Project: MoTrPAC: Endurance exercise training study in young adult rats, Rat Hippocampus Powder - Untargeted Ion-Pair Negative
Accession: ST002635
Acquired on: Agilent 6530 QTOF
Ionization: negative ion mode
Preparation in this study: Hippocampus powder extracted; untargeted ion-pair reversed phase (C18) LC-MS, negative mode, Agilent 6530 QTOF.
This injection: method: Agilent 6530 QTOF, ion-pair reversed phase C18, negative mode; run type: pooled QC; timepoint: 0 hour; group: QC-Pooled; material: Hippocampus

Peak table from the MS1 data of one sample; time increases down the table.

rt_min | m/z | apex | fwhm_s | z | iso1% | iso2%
9.96 | 1109.985 | 4.7e3 | 5 | - | - | -
9.96 | 1088.005 | 4.5e3 | 5 | - | - | -
9.96 | 693.000 | 4.3e3 | 6 | - | - | -
9.96 | 1175.035 | 3.5e3 | 5 | - | - | -
9.96 | 818.009 | 2.9e3 | 7 | 1 | 38 | -
9.96 | 532.981 | 2.9e3 | 11 | - | - | -
9.96 | 891.004 | 2.6e3 | 9 | 1 | 41 | -
9.96 | 1142.011 | 2.1e3 | 5 | 1 | 52 | -
9.96 | 682.956 | 1.5e3 | 7 | - | - | -
9.96 | 673.968 | 1.2e3 | 11 | - | - | -
9.98 | 1197.018 | 2.6e3 | 6 | - | - | -
9.98 | 802.015 | 2.5e3 | 5 | 1 | 32 | -
9.98 | 670.962 | 2.4e3 | 7 | - | - | -
9.98 | 353.005 | 2.0e3 | 6 | - | - | -
9.98 | 912.985 | 1.9e3 | 7 | - | - | -
9.98 | 552.995 | 1.9e3 | 7 | - | - | -
9.98 | 1131.966 | 1.9e3 | 5 | - | - | -
9.98 | 690.984 | 1.7e3 | 4 | - | - | -
9.98 | 825.950 | 1.6e3 | 9 | - | - | -
9.98 | 657.055 | 1.3e3 | 4 | - | - | -
9.98 | 513.006 | 1.2e3 | 6 | - | - | -
10.00 | 769.990 | 3.8e3 | 6 | 1 | 18 | -
10.00 | 824.413 | 3.7e3 | 8 | 1 | 55 | -
10.00 | 674.988 | 2.7e3 | 4 | - | - | -
10.00 | 714.981 | 1.5e3 | 6 | - | - | -
10.00 | 697.181 | 1.3e3 | 5 | - | - | -
10.00 | 791.970 | 1.3e3 | 5 | - | - | -
10.00 | 655.996 | 1.2e3 | 7 | - | - | -
10.01 | 662.012 | 3.2e3 | 8 | 1 | 22 | -
10.01 | 821.437 | 2.9e3 | 8 | 1 | 48 | -
10.01 | 405.029 | 1.6e3 | 5 | - | - | -
10.01 | 683.216 | 1.4e3 | 6 | 1 | 32 | -
10.03 | 518.086 | 2.4e3 | 6 | - | - | -
10.03 | 974.500 | 1.6e3 | 20 | - | - | -
10.03 | 918.996 | 1.6e3 | 9 | - | - | -
10.03 | 485.102 | 1.5e3 | 11 | - | - | -
10.06 | 1018.529 | 4.5e3 | 11 | 1 | 39 | 15
10.06 | 662.157 | 4.3e3 | 7 | 1 | 29 | -
10.06 | 781.445 | 2.7e3 | 8 | 1 | 54 | -
10.06 | 1015.555 | 1.7e3 | 16 | 1 | 75 | -
10.06 | 674.084 | 1.6e3 | 9 | 1 | 45 | -
10.08 | 784.418 | 3.6e3 | 6 | 1 | 38 | -
10.08 | 521.984 | 2.0e3 | 13 | - | - | -
10.08 | 617.960 | 1.5e3 | 11 | - | - | -
10.10 | 506.991 | 2.0e3 | 13 | - | - | -
10.10 | 933.017 | 1.7e3 | 10 | - | - | -
10.10 | 493.105 | 1.3e3 | 7 | - | - | -
10.11 | 916.213 | 1.7e3 | 7 | 1 | 36 | -
10.11 | 612.946 | 1.6e3 | 16 | - | - | -
10.11 | 954.998 | 1.5e3 | 10 | - | - | -
10.13 | 865.464 | 3.1e3 | 8 | 1 | 37 | 18
10.13 | 976.980 | 1.2e3 | 9 | 1 | 33 | -
10.15 | 611.144 | 4.5e3 | 31 | - | - | -
10.15 | 527.970 | 3.9e3 | 16 | 1 | 28 | -
10.15 | 1059.579 | 3.3e3 | 11 | 1 | 73 | 21
10.18 | 867.964 | 2.0e3 | 10 | 1 | 45 | -
10.18 | 360.087 | 1.7e3 | 6 | - | - | -
10.18 | 1127.994 | 1.2e3 | 4 | 1 | 39 | -
10.18 | 390.115 | 1.2e3 | 9 | - | - | -
10.20 | 338.990 | 2.7e3 | 9 | - | - | -
10.20 | 744.126 | 1.9e3 | 6 | - | - | -
10.20 | 426.113 | 1.8e3 | 9 | - | - | -
10.20 | 455.098 | 1.7e3 | 5 | - | - | -
10.20 | 1040.960 | 1.5e3 | 5 | - | - | -
10.20 | 1062.945 | 1.4e3 | 5 | - | - | -
10.21 | 741.187 | 2.7e3 | 9 | 1 | 58 | -
10.21 | 828.446 | 2.5e3 | 7 | 1 | 44 | -
10.21 | 825.470 | 2.1e3 | 6 | 1 | 43 | -
10.21 | 722.949 | 1.9e3 | 6 | - | - | -
10.21 | 845.985 | 1.9e3 | 8 | - | - | -
10.21 | 360.971 | 1.8e3 | 9 | - | - | -
10.21 | 766.109 | 1.6e3 | 4 | - | - | -
10.21 | 889.946 | 1.4e3 | 11 | - | - | -
10.23 | 346.056 | 1.7e3 | 23 | - | - | -
10.23 | 633.127 | 1.5e3 | 17 | - | - | -
10.25 | 1103.606 | 3.8e3 | 13 | 1 | 58 | 23
10.25 | 909.490 | 2.3e3 | 7 | 1 | 66 | -
10.25 | 726.171 | 1.9e3 | 7 | 1 | 52 | -
10.26 | 912.466 | 4.3e3 | 7 | 1 | 44 | -
10.26 | 217.066 | 2.8e3 | 7 | - | - | -
10.26 | 299.068 | 2.2e3 | 6 | - | - | -
10.26 | 435.138 | 1.7e3 | 4 | - | - | -
10.26 | 463.011 | 1.5e3 | 14 | - | - | -
10.26 | 124.984 | 1.5e3 | 11 | - | - | -
10.26 | 565.147 | 1.4e3 | 6 | - | - | -
10.26 | 784.066 | 1.3e3 | 6 | - | - | -
10.28 | 302.043 | 3.6e3 | 6 | - | - | -
10.28 | 762.169 | 1.6e3 | 8 | - | - | -
10.28 | 762.087 | 1.6e3 | 3 | - | - | -
10.28 | 387.024 | 1.3e3 | 7 | - | - | -
10.28 | 381.009 | 1.2e3 | 12 | - | - | -
10.30 | 444.069 | 2.6e3 | 7 | - | - | -
10.30 | 130.944 | 1.8e3 | 14 | - | - | -
10.30 | 466.048 | 1.3e3 | 6 | - | - | -
10.31 | 909.377 | 2.6e3 | 6 | 1 | 44 | -
10.31 | 1071.216 | 2.2e3 | 6 | 1 | 44 | -
10.35 | 1194.633 | 5.1e3 | 16 | 1 | 58 | 28
10.35 | 1147.632 | 4.5e3 | 8 | 1 | 52 | 24
10.35 | 683.165 | 2.2e3 | 7 | 1 | 38 | -
10.35 | 872.472 | 1.8e3 | 7 | 1 | 61 | -
10.36 | 956.492 | 1.7e3 | 6 | 1 | 66 | -
10.36 | 432.026 | 1.5e3 | 7 | - | - | -
10.38 | 695.102 | 4.7e3 | 7 | - | - | -
10.38 | 572.220 | 2.2e3 | 7 | - | - | -
10.38 | 637.124 | 2.0e3 | 5 | - | - | -
10.38 | 854.040 | 2.0e3 | 8 | - | - | -
10.38 | 495.021 | 1.6e3 | 7 | - | - | -
10.38 | 717.083 | 1.6e3 | 6 | - | - | -
10.38 | 1059.128 | 1.4e3 | 7 | 1 | 52 | -
10.38 | 182.046 | 1.4e3 | 6 | - | - | -
10.38 | 796.049 | 1.3e3 | 8 | - | - | -
10.38 | 953.517 | 1.2e3 | 9 | 1 | 47 | -
10.40 | 593.158 | 4.8e3 | 5 | - | - | -
10.40 | 289.068 | 4.5e3 | 4 | - | - | -
10.40 | 1021.173 | 4.2e3 | 6 | 1 | 51 | -
10.40 | 1158.130 | 4.1e3 | 6 | 1 | 48 | 22
10.40 | 749.114 | 3.6e3 | 5 | 1 | 29 | -
10.40 | 752.093 | 3.3e3 | 7 | 1 | 33 | -
10.40 | 1056.184 | 2.9e3 | 6 | 1 | 48 | -
10.40 | 730.113 | 2.9e3 | 8 | - | - | -
10.40 | 404.021 | 2.3e3 | 7 | - | - | -
10.40 | 941.211 | 2.2e3 | 5 | 1 | 68 | -
10.40 | 643.079 | 2.1e3 | 7 | - | - | -
10.40 | 774.071 | 1.7e3 | 10 | 1 | 37 | -
10.40 | 550.108 | 1.4e3 | 5 | - | - | -
10.41 | 1015.158 | 4.9e3 | 6 | 1 | 33 | -
10.41 | 650.146 | 4.4e3 | 8 | - | - | -
10.41 | 689.086 | 4.1e3 | 7 | 1 | 34 | -
10.41 | 347.048 | 4.0e3 | 7 | 1 | 26 | -
10.41 | 146.046 | 4.0e3 | 5 | - | - | -
10.41 | 1078.166 | 3.6e3 | 6 | 1 | 58 | -
10.41 | 96.010 | 3.3e3 | 6 | - | - | -
10.41 | 68.246 | 3.0e3 | 7 | - | - | -
10.41 | 665.062 | 2.7e3 | 7 | - | - | -
10.41 | 991.134 | 2.7e3 | 7 | 1 | 35 | -
10.41 | 727.130 | 2.7e3 | 6 | - | - | -
10.41 | 128.036 | 2.6e3 | 6 | - | - | -
10.41 | 1075.184 | 2.4e3 | 5 | 1 | 41 | -
10.41 | 933.246 | 2.1e3 | 4 | 1 | 56 | -
10.41 | 976.218 | 2.0e3 | 5 | - | - | -
10.41 | 1037.142 | 2.0e3 | 5 | 1 | 58 | -
10.41 | 848.053 | 1.7e3 | 8 | - | - | -
10.41 | 407.067 | 1.7e3 | 7 | - | - | -
10.41 | 1188.441 | 1.7e3 | 6 | 1 | 49 | -
10.41 | 1097.165 | 1.6e3 | 6 | - | - | -
10.41 | 95.350 | 1.4e3 | 5 | - | - | -
10.41 | 505.036 | 1.3e3 | 8 | - | - | -
10.41 | 1136.141 | 1.3e3 | 5 | - | - | -
10.41 | 226.036 | 1.2e3 | 5 | - | - | -
10.41 | 806.371 | 1.1e3 | 5 | - | - | -
10.43 | 401.053 | 3.0e3 | 6 | 1 | 17 | -
10.43 | 68.163 | 2.9e3 | 7 | - | - | -
10.43 | 68.329 | 2.4e3 | 7 | - | - | -
10.43 | 1180.113 | 2.3e3 | 6 | 1 | 40 | -
10.43 | 68.080 | 2.2e3 | 7 | - | - | -
10.43 | 423.038 | 1.8e3 | 8 | - | - | -
10.43 | 68.412 | 1.7e3 | 6 | - | - | -
10.43 | 1166.457 | 1.3e3 | 6 | 1 | 48 | -
10.43 | 809.035 | 1.2e3 | 8 | - | - | -
10.43 | 1100.145 | 1.2e3 | 6 | 1 | 36 | -
10.43 | 696.104 | 1.2e3 | 6 | - | - | -
10.45 | 997.179 | 2.1e3 | 8 | 1 | 75 | -
10.45 | 672.129 | 1.4e3 | 8 | - | - | -
10.45 | 823.152 | 1.4e3 | 7 | - | - | -
10.45 | 666.143 | 1.3e3 | 6 | - | - | -
10.46 | 1013.179 | 2.1e3 | 6 | 1 | 54 | -
10.46 | 605.107 | 1.5e3 | 6 | - | - | -
10.48 | 1114.211 | 4.0e3 | 4 | 1 | 36 | -
10.48 | 1191.657 | 3.6e3 | 16 | 1 | 52 | 28
10.48 | 1136.187 | 2.2e3 | 4 | - | - | -
10.48 | 743.027 | 1.6e3 | 10 | 1 | 32 | 50
10.50 | 810.121 | 4.6e3 | 5 | 1 | 38 | -
10.50 | 587.096 | 3.0e3 | 7 | 1 | 41 | 28
10.50 | 709.089 | 2.0e3 | 6 | - | - | -
10.50 | 804.104 | 1.3e3 | 4 | - | - | -
10.50 | 826.087 | 1.3e3 | 5 | - | - | -
10.51 | 693.188 | 1.7e3 | 4 | - | - | -
10.51 | 1172.159 | 1.2e3 | 5 | 1 | 45 | -
10.53 | 830.189 | 2.9e3 | 5 | - | - | -
10.53 | 1035.032 | 1.2e3 | 7 | - | - | -
10.53 | 931.128 | 1.2e3 | 9 | - | - | -
10.55 | 991.081 | 3.6e3 | 6 | - | - | -
10.55 | 515.091 | 2.9e3 | 6 | 1 | 28 | -
10.55 | 654.004 | 2.4e3 | 8 | - | - | -
10.55 | 695.282 | 2.4e3 | 6 | - | - | -
10.55 | 854.125 | 2.3e3 | 7 | 1 | 38 | -
10.55 | 877.260 | 1.4e3 | 5 | - | - | -
10.55 | 675.986 | 1.4e3 | 8 | - | - | -
10.55 | 892.115 | 1.2e3 | 8 | - | - | -
10.55 | 846.156 | 1.2e3 | 6 | - | - | -
10.55 | 953.114 | 1.2e3 | 4 | - | - | -
10.56 | 569.026 | 3.4e3 | 8 | 1 | 32 | -
10.56 | 795.260 | 3.0e3 | 5 | 1 | 62 | 27
10.56 | 937.149 | 2.3e3 | 7 | 1 | 52 | -
10.56 | 798.235 | 2.1e3 | 7 | 1 | 56 | -
10.56 | 1081.380 | 2.0e3 | 5 | - | - | -
10.56 | 503.125 | 1.8e3 | 6 | 1 | 39 | -
10.56 | 600.066 | 1.7e3 | 6 | - | - | -
10.56 | 585.126 | 1.5e3 | 6 | - | - | -
10.56 | 876.110 | 1.5e3 | 6 | - | - | -
10.56 | 591.141 | 1.5e3 | 5 | - | - | -
10.56 | 959.132 | 1.2e3 | 5 | - | - | -
10.58 | 509.140 | 3.7e3 | 6 | - | - | -
10.58 | 760.961 | 1.2e3 | 7 | - | - | -
10.60 | 347.150 | 1.9e3 | 5 | - | - | -
10.61 | 410.144 | 2.5e3 | 5 | - | - | -
10.63 | 622.990 | 4.4e3 | 6 | 1 | 34 | -
10.63 | 707.966 | 2.5e3 | 7 | - | - | -
10.63 | 792.946 | 2.1e3 | 6 | - | - | -
10.63 | 685.986 | 1.7e3 | 5 | 1 | 52 | -
10.65 | 686.033 | 2.1e3 | 6 | 1 | 36 | -
10.65 | 877.922 | 1.6e3 | 5 | - | - | -
10.65 | 847.141 | 1.2e3 | 9 | - | - | -
10.66 | 708.121 | 3.7e3 | 6 | 1 | 44 | -
10.66 | 665.154 | 1.9e3 | 12 | 1 | 40 | -
10.66 | 793.101 | 1.9e3 | 7 | - | - | -
10.66 | 771.116 | 1.7e3 | 7 | 1 | 42 | -
10.66 | 645.012 | 1.5e3 | 8 | - | - | -
10.68 | 771.068 | 1.4e3 | 7 | - | - | -
10.69 | 225.927 | 1.4e3 | 13 | - | - | -
10.69 | 533.172 | 1.4e3 | 9 | - | - | -
10.71 | 1013.190 | 5.3e3 | 7 | 1 | 49 | 21
10.71 | 891.107 | 3.2e3 | 7 | 1 | 30 | -
10.71 | 1035.174 | 3.1e3 | 6 | 1 | 32 | 40
10.71 | 1057.156 | 1.6e3 | 8 | 1 | 48 | -
10.71 | 976.087 | 1.3e3 | 5 | - | - | -
10.73 | 587.979 | 3.6e3 | 9 | 1 | 34 | 30
10.73 | 869.126 | 2.8e3 | 10 | 1 | 32 | -
10.73 | 612.945 | 2.8e3 | 8 | - | - | -
10.73 | 497.065 | 1.8e3 | 7 | 1 | 51 | -
10.73 | 590.953 | 1.7e3 | 7 | - | - | -
10.73 | 828.112 | 1.5e3 | 5 | 1 | 36 | -
10.73 | 463.113 | 1.4e3 | 6 | - | - | -
10.74 | 527.970 | 4.3e3 | 10 | 1 | 18 | -
10.74 | 634.929 | 1.4e3 | 10 | - | - | -
10.76 | 621.037 | 2.8e3 | 8 | - | - | -
10.78 | 1127.201 | 1.4e3 | 5 | - | - | -
10.78 | 449.003 | 1.3e3 | 7 | - | - | -
10.79 | 638.031 | 4.2e3 | 6 | 1 | 25 | -
10.79 | 849.038 | 3.3e3 | 7 | - | - | -
10.79 | 755.077 | 2.4e3 | 6 | 1 | 48 | -
10.79 | 871.018 | 1.6e3 | 8 | 1 | 41 | -
10.79 | 1192.093 | 1.5e3 | 5 | - | - | -
10.81 | 707.077 | 5.3e3 | 6 | 1 | 46 | -
10.81 | 342.044 | 4.7e3 | 8 | 1 | 14 | -
10.81 | 1006.164 | 4.3e3 | 5 | 1 | 55 | 24
10.81 | 1028.146 | 4.0e3 | 5 | 1 | 46 | -
10.81 | 302.052 | 2.7e3 | 6 | - | - | -
10.81 | 701.063 | 2.0e3 | 7 | - | - | -
10.81 | 511.999 | 1.9e3 | 7 | - | - | -
10.81 | 679.082 | 1.6e3 | 6 | 1 | 46 | -
10.81 | 775.177 | 1.5e3 | 6 | 1 | 52 | -
10.81 | 893.000 | 1.4e3 | 7 | - | - | -
10.81 | 751.042 | 1.3e3 | 8 | - | - | -
10.81 | 1094.094 | 1.3e3 | 6 | - | - | -
10.81 | 1066.095 | 1.2e3 | 5 | - | - | -
10.81 | 747.092 | 1.2e3 | 8 | - | - | -
10.83 | 1050.128 | 3.0e3 | 5 | 1 | 41 | -
10.83 | 723.043 | 2.3e3 | 5 | 1 | 28 | -
10.83 | 729.059 | 2.3e3 | 7 | 1 | 51 | -
10.83 | 432.126 | 2.1e3 | 6 | 1 | 41 | -
10.83 | 1072.108 | 1.8e3 | 5 | 1 | 53 | -
10.83 | 1044.110 | 1.2e3 | 6 | - | - | -
10.84 | 427.021 | 1.8e3 | 8 | - | - | -
10.86 | 1062.017 | 1.9e3 | 6 | 1 | 30 | -
10.88 | 1051.945 | 2.1e3 | 3 | - | - | -
10.88 | 533.983 | 1.4e3 | 12 | - | - | -
10.88 | 744.083 | 1.4e3 | 8 | - | - | -
10.88 | 728.151 | 1.4e3 | 8 | - | - | -
10.94 | 652.047 | 5.1e3 | 7 | 1 | 23 | -
10.94 | 768.181 | 1.7e3 | 6 | - | - | -
10.94 | 674.027 | 1.6e3 | 7 | - | - | -
11.06 | 663.050 | 1.4e3 | 6 | - | - | -
11.11 | 209.950 | 1.4e3 | 6 | - | - | -
11.19 | 194.988 | 4.1e3 | 5 | - | - | -
11.19 | 945.131 | 1.7e3 | 9 | 1 | 52 | -
11.19 | 459.194 | 1.7e3 | 8 | - | - | -
11.19 | 395.148 | 1.4e3 | 14 | - | - | -
11.21 | 132.924 | 4.5e3 | 12 | 1 | 12 | -
11.21 | 443.182 | 2.6e3 | 8 | - | - | -
11.21 | 84.991 | 2.4e3 | 9 | - | - | -
11.21 | 241.010 | 2.3e3 | 8 | - | - | -
11.23 | 178.977 | 4.2e3 | 9 | - | - | -
11.23 | 63.993 | 1.3e3 | 9 | - | - | -
11.24 | 1146.069 | 4.0e3 | 9 | 1 | 38 | 29
11.24 | 377.190 | 2.4e3 | 10 | - | - | -
11.24 | 130.992 | 1.7e3 | 12 | - | - | -
11.24 | 379.298 | 1.6e3 | 10 | - | - | -
11.26 | 1159.102 | 4.5e3 | 7 | 1 | 53 | 20
11.26 | 1131.102 | 3.7e3 | 7 | 1 | 38 | 20
11.26 | 1109.122 | 3.2e3 | 7 | 1 | 43 | 24
11.26 | 535.085 | 2.6e3 | 9 | 2 | 44 | -
11.26 | 226.995 | 2.3e3 | 12 | - | - | -
11.26 | 1153.085 | 2.3e3 | 8 | 1 | 50 | 39
11.26 | 1168.051 | 1.4e3 | 7 | 1 | 32 | -
11.26 | 175.981 | 1.2e3 | 8 | - | - | -
11.28 | 112.986 | 3.2e3 | 11 | - | - | -
11.28 | 1127.092 | 2.4e3 | 8 | 1 | 55 | 56
11.28 | 259.001 | 1.6e3 | 5 | - | - | -
11.28 | 209.004 | 1.3e3 | 6 | - | - | -
11.29 | 115.921 | 3.1e3 | 20 | - | - | -
11.29 | 838.128 | 1.9e3 | 7 | 1 | 48 | -
11.31 | 100.934 | 2.6e3 | 12 | - | - | -
11.31 | 99.926 | 1.5e3 | 6 | - | - | -
11.34 | 1058.983 | 2.4e3 | 7 | - | - | -
11.36 | 889.029 | 3.7e3 | 7 | 1 | 31 | -
11.36 | 867.047 | 3.2e3 | 7 | 1 | 35 | 19
11.36 | 974.006 | 2.9e3 | 7 | 1 | 28 | 18
11.36 | 1143.958 | 2.3e3 | 5 | 1 | 36 | -
11.36 | 908.040 | 2.0e3 | 6 | 1 | 33 | -
11.36 | 958.028 | 1.4e3 | 6 | - | - | -
11.36 | 886.060 | 1.3e3 | 9 | 1 | 54 | -
11.36 | 1043.003 | 1.3e3 | 6 | 1 | 53 | -
11.36 | 804.054 | 1.2e3 | 7 | - | - | -
11.38 | 1149.976 | 4.6e3 | 7 | 1 | 30 | 19
11.38 | 982.022 | 2.0e3 | 8 | - | - | -
11.38 | 999.318 | 1.4e3 | 8 | 1 | 49 | -
11.39 | 161.913 | 2.1e3 | 8 | - | - | -
11.43 | 426.020 | 1.2e3 | 11 | - | - | -
11.46 | 830.100 | 3.2e3 | 7 | 1 | 29 | -
11.46 | 395.881 | 1.2e3 | 15 | - | - | -
11.48 | 432.181 | 1.2e3 | 5 | - | - | -
11.49 | 231.943 | 1.6e3 | 10 | - | - | -
11.51 | 402.298 | 3.2e3 | 8 | 1 | 29 | -
11.51 | 339.303 | 1.4e3 | 8 | - | - | -
11.51 | 913.913 | 1.4e3 | 7 | 2 | 77 | -
11.53 | 366.265 | 5.0e3 | 7 | 1 | 25 | -
11.53 | 910.150 | 1.3e3 | 8 | - | - | -
11.53 | 882.082 | 1.2e3 | 7 | - | - | -
11.54 | 372.214 | 4.9e3 | 7 | - | - | -
11.54 | 401.899 | 1.6e3 | 21 | - | - | -
11.56 | 59.015 | 4.4e3 | 6 | - | - | -
11.56 | 399.323 | 2.4e3 | 11 | - | - | -
11.56 | 967.059 | 1.2e3 | 6 | - | - | -
11.58 | 612.249 | 1.2e3 | 7 | - | - | -
11.66 | 168.990 | 2.6e3 | 7 | - | - | -
11.68 | 477.185 | 2.6e3 | 7 | - | - | -
11.81 | 357.312 | 1.6e3 | 10 | 1 | 29 | -
11.84 | 485.336 | 1.4e3 | 12 | - | - | -
11.86 | 63.994 | 1.3e3 | 7 | - | - | -
11.91 | 339.302 | 3.7e3 | 8 | 1 | 34 | -
11.91 | 244.986 | 2.5e3 | 10 | - | - | -
11.91 | 180.989 | 1.2e3 | 13 | - | - | -
11.96 | 316.921 | 2.3e3 | 41 | - | - | -
11.96 | 826.786 | 2.2e3 | 29 | - | - | -
11.96 | 343.261 | 1.7e3 | 7 | - | - | -
11.98 | 911.764 | 2.0e3 | 26 | - | - | -
11.98 | 656.832 | 1.9e3 | 27 | - | - | -
11.98 | 996.740 | 1.5e3 | 35 | - | - | -
11.99 | 571.855 | 2.1e3 | 18 | - | - | -
11.99 | 1081.718 | 1.5e3 | 30 | - | - | -
12.04 | 1166.695 | 1.5e3 | 23 | - | - | -
12.09 | 486.876 | 1.8e3 | 22 | - | - | -
12.13 | 432.272 | 3.6e3 | 8 | 1 | 30 | -
12.13 | 741.809 | 2.1e3 | 31 | - | - | -
12.13 | 1163.326 | 1.9e3 | 6 | 1 | 55 | 27
12.14 | 1141.343 | 3.5e3 | 6 | 1 | 63 | 41
12.19 | 447.033 | 1.4e3 | 4 | - | - | -
12.21 | 465.987 | 3.2e3 | 15 | - | - | -
12.21 | 545.018 | 1.7e3 | 10 | - | - | -
12.21 | 422.998 | 1.5e3 | 22 | - | - | -
12.21 | 587.007 | 1.5e3 | 20 | - | - | -
12.23 | 217.003 | 2.9e3 | 12 | - | - | -
12.23 | 209.949 | 2.6e3 | 15 | - | - | -
12.23 | 580.987 | 2.5e3 | 13 | - | - | -
12.23 | 483.007 | 2.1e3 | 11 | - | - | -
12.23 | 383.984 | 2.1e3 | 18 | - | - | -
12.23 | 545.019 | 1.8e3 | 57 | - | - | -
12.23 | 361.990 | 1.7e3 | 7 | - | - | -
12.23 | 547.990 | 1.5e3 | 14 | - | - | -
12.23 | 565.013 | 1.3e3 | 6 | - | - | -
12.23 | 423.001 | 1.2e3 | 5 | - | - | -
12.23 | 705.978 | 1.2e3 | 12 | - | - | -
12.24 | 525.996 | 2.9e3 | 8 | - | - | -
12.24 | 359.015 | 2.8e3 | 10 | 1 | 24 | -
12.24 | 441.019 | 2.5e3 | 8 | - | - | -
12.24 | 583.961 | 2.3e3 | 12 | - | - | -
12.24 | 605.024 | 1.8e3 | 10 | 1 | 45 | -
12.24 | 389.240 | 1.7e3 | 9 | - | - | -
12.24 | 608.000 | 1.6e3 | 9 | - | - | -
12.24 | 738.977 | 1.5e3 | 8 | - | - | -
12.24 | 643.971 | 1.5e3 | 7 | - | - | -
12.24 | 507.975 | 1.2e3 | 30 | - | - | -
12.26 | 463.013 | 4.2e3 | 18 | - | - | -
12.26 | 381.010 | 3.4e3 | 13 | 1 | 13 | -
12.26 | 599.006 | 2.9e3 | 6 | 1 | 29 | 32
12.26 | 523.021 | 2.8e3 | 9 | - | - | -
12.26 | 617.960 | 2.7e3 | 8 | - | - | -
12.26 | 219.978 | 2.4e3 | 10 | - | - | -
12.26 | 699.963 | 2.1e3 | 7 | - | - | -
12.26 | 662.992 | 2.0e3 | 14 | - | - | -
12.26 | 659.949 | 1.9e3 | 8 | - | - | -
12.26 | 544.950 | 1.9e3 | 9 | - | - | -
12.26 | 517.006 | 1.9e3 | 10 | - | - | -
12.26 | 443.992 | 1.6e3 | 8 | - | - | -
12.26 | 665.966 | 1.6e3 | 14 | - | - | -
12.26 | 640.996 | 1.5e3 | 8 | - | - | -
12.26 | 683.981 | 1.5e3 | 6 | 1 | 63 | -
12.26 | 854.974 | 1.3e3 | 6 | - | - | -
12.26 | 662.923 | 1.3e3 | 8 | - | - | -
